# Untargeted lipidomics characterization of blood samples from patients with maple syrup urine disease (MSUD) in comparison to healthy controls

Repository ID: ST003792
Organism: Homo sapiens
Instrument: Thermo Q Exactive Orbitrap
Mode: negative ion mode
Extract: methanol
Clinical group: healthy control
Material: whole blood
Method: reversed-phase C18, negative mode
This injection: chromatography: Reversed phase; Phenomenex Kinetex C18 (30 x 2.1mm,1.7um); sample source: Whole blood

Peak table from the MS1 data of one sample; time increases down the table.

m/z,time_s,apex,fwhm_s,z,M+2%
694.431,139,1.3e5,4,-,-
559.292,139,8.8e4,14,2,-
860.492,139,8.2e4,16,1,-
224.027,139,6.4e4,3,-,-
589.448,139,4.8e4,9,-,-
746.426,139,3.9e4,10,-,-
944.550,139,2.7e4,5,-,-
591.463,140,2.8e5,13,1,-
333.265,140,1.5e5,10,-,-
692.414,140,1.2e5,5,1,-
602.427,140,1.1e5,4,1,-
638.404,140,9.5e4,4,-,-
471.332,140,9.1e4,7,-,-
563.336,140,9.0e4,5,-,-
389.270,140,8.8e4,4,-,-
719.451,140,8.7e4,6,-,-
332.174,140,8.6e4,5,2,-
341.270,140,3.0e5,5,1,-
433.332,140,2.0e5,6,1,-
421.272,140,1.5e5,2,-,-
594.377,140,1.5e5,4,-,-
905.504,140,1.4e5,11,1,39
423.288,140,1.2e5,2,-,-
830.483,140,1.0e5,8,-,-
552.367,140,9.8e4,4,-,-
889.490,140,9.7e4,12,-,-
665.356,140,9.1e4,5,1,-
966.527,140,8.3e4,7,-,-
664.420,140,8.0e4,3,-,-
908.514,140,6.6e4,8,-,-
548.335,140,5.5e4,4,-,-
963.507,140,4.1e4,4,-,-
550.351,140,3.7e4,5,-,-
219.175,140,3.6e4,4,-,-
478.362,140,3.6e4,4,-,-
892.517,141,3.0e5,10,1,-
365.218,141,2.2e5,19,-,-
604.362,141,2.0e5,4,1,-
491.338,141,1.7e5,4,-,-
431.316,141,1.6e5,5,1,-
592.362,141,1.3e5,4,1,-
415.322,141,8.0e4,4,-,-
720.448,141,7.9e4,6,-,-
544.302,141,5.7e4,3,-,-
641.427,141,4.2e4,3,-,-
774.457,141,4.2e4,6,-,-
616.362,141,4.0e4,14,-,-
563.432,141,4.0e4,2,-,-
305.023,141,3.7e4,11,-,-
241.181,141,3.1e4,75,-,-
669.362,141,2.3e5,3,-,-
519.406,141,1.4e5,10,1,-
560.335,141,1.3e5,8,-,-
650.405,141,5.7e4,5,-,-
486.250,142,8.8e4,4,2,-
628.362,142,7.0e4,4,-,-
870.477,142,6.6e4,21,-,-
565.447,142,6.4e4,14,-,-
722.462,142,6.2e4,5,-,-
922.564,142,3.5e4,7,-,-
1103.597,143,2.9e5,5,1,27
479.297,143,1.5e5,2,-,-
716.415,143,1.4e5,2,-,-
551.295,143,1.0e5,6,2,-
381.338,143,5.9e4,3,-,-
351.203,143,5.5e4,16,-,-
366.221,143,4.6e4,21,-,-
425.185,143,3.9e4,6,-,-
791.557,143,3.7e4,5,-,-
702.401,143,2.9e4,5,-,-
888.488,144,2.2e5,11,-,-
413.291,144,1.9e5,6,-,-
485.348,144,1.6e5,5,-,-
718.431,144,1.5e5,3,-,-
965.523,144,1.5e5,9,-,-
917.523,144,1.2e5,18,-,-
618.378,144,1.0e5,8,-,-
545.421,144,1.0e5,7,-,-
530.325,144,8.7e4,4,-,-
435.348,144,8.2e4,6,-,-
843.486,144,7.5e4,17,-,-
701.442,144,5.5e4,5,-,-
834.478,144,5.3e4,9,-,-
831.487,144,4.7e4,13,-,-
862.506,144,4.5e4,14,-,-
165.018,144,3.3e4,5,-,-
315.254,145,2.6e5,5,-,-
745.466,145,1.5e5,7,1,-
816.466,145,1.3e5,9,-,-
417.338,145,1.2e5,6,-,-
452.315,145,1.1e5,4,-,-
948.516,145,9.1e4,8,-,-
185.081,145,8.1e4,33,-,-
655.441,145,7.5e4,4,-,-
744.452,145,7.2e4,12,-,-
734.461,145,6.8e4,5,-,-
832.497,145,6.3e4,14,-,-
227.128,145,5.6e4,61,-,-
243.124,145,5.4e4,31,-,-
662.403,145,5.1e4,8,-,-
135.044,145,4.2e4,127,-,-
846.513,146,3.1e5,17,-,-
588.367,146,1.9e5,5,-,-
896.493,146,1.8e5,15,1,-
920.550,146,1.7e5,12,1,-
888.524,146,1.6e5,7,1,-
498.249,146,1.2e5,13,2,-
632.393,146,1.0e5,8,-,-
929.560,146,9.4e4,12,-,-
928.556,146,9.0e4,16,-,-
790.487,146,8.9e4,5,-,-
608.357,146,8.1e4,5,-,-
423.348,146,6.9e4,12,-,-
227.165,146,6.8e4,10,-,-
853.506,146,5.9e4,13,-,-
868.497,146,5.9e4,19,-,-
621.400,146,5.5e4,5,-,-
658.409,146,4.9e4,4,-,-
730.430,146,4.5e4,17,-,-
491.374,147,2.2e5,4,-,-
473.364,147,1.9e5,7,1,-
620.357,147,1.7e5,5,-,-
499.364,147,1.6e5,5,-,-
834.514,147,1.4e5,9,1,-
612.367,147,1.0e5,7,-,-
644.393,147,8.8e4,8,-,-
854.482,147,8.7e4,20,1,-
411.348,147,8.1e4,10,-,-
668.393,147,7.1e4,8,-,-
257.176,147,6.8e4,136,-,-
169.086,147,4.3e4,66,-,-
425.364,148,2.8e5,4,1,-
355.285,148,2.0e5,4,-,-
743.451,148,1.7e5,11,-,-
787.474,148,1.5e5,6,1,-
760.477,148,6.1e4,13,-,-
947.514,149,1.5e5,15,-,-
327.254,149,1.3e5,6,-,-
847.516,149,1.2e5,17,1,-
439.379,149,8.2e4,4,-,-
824.472,149,8.2e4,20,1,-
769.465,149,8.2e4,13,1,-
259.119,149,6.5e4,31,-,-
910.544,149,6.0e4,17,-,-
548.335,150,2.4e5,5,-,-
379.226,150,2.0e5,4,-,-
872.529,150,1.7e5,15,-,-
567.463,150,1.7e5,10,1,-
341.270,150,1.6e5,7,-,-
870.514,150,1.5e5,12,1,-
349.235,150,1.4e5,4,-,-
493.390,150,1.4e5,18,1,-
587.453,150,1.3e5,4,-,-
852.504,150,1.2e5,18,-,-
461.330,150,1.0e5,5,-,-
656.474,150,1.0e5,11,-,-
758.462,150,7.2e4,10,-,-
134.893,150,2.5e5,13,-,-
594.378,150,2.3e5,3,-,-
449.363,150,1.7e5,14,1,-
762.494,150,1.6e5,10,1,-
912.561,150,1.6e5,11,1,-
772.480,150,1.4e5,10,-,-
855.522,150,1.3e5,18,-,-
722.462,150,1.2e5,3,-,-
339.233,150,7.7e4,4,-,-
359.280,150,6.7e4,16,-,-
145.086,150,4.1e4,40,-,-
309.174,150,3.8e4,6,-,-
931.519,151,2.1e5,13,1,-
596.394,151,1.6e5,5,-,-
494.358,151,1.2e5,4,-,-
814.487,151,1.1e5,13,1,-
461.364,151,5.2e4,5,-,-
675.222,151,4.0e4,10,-,-
475.343,152,2.4e5,4,-,-
475.379,152,9.4e4,7,-,-
578.383,152,8.4e4,3,-,-
718.470,152,6.6e4,4,-,-
387.026,152,6.5e4,27,-,-
425.185,152,5.9e4,11,-,-
782.461,152,5.5e4,16,-,-
946.565,152,4.8e4,15,-,-
876.559,152,4.5e4,6,-,-
173.117,152,3.4e4,9,-,-
761.545,153,3.0e5,3,-,-
773.547,153,2.8e5,3,-,-
854.519,153,2.6e5,17,-,-
736.478,153,2.4e5,4,1,-
771.479,153,2.2e5,5,-,-
880.497,153,2.0e5,14,1,-
521.421,153,1.9e5,9,1,-
599.544,153,1.8e5,3,-,-
622.409,153,1.5e5,2,-,-
801.476,153,1.4e5,15,-,-
576.367,153,1.1e5,6,-,-
634.409,153,8.6e4,11,-,-
874.544,153,8.5e4,8,-,-
873.532,153,8.4e4,14,-,-
839.491,153,6.9e4,13,-,-
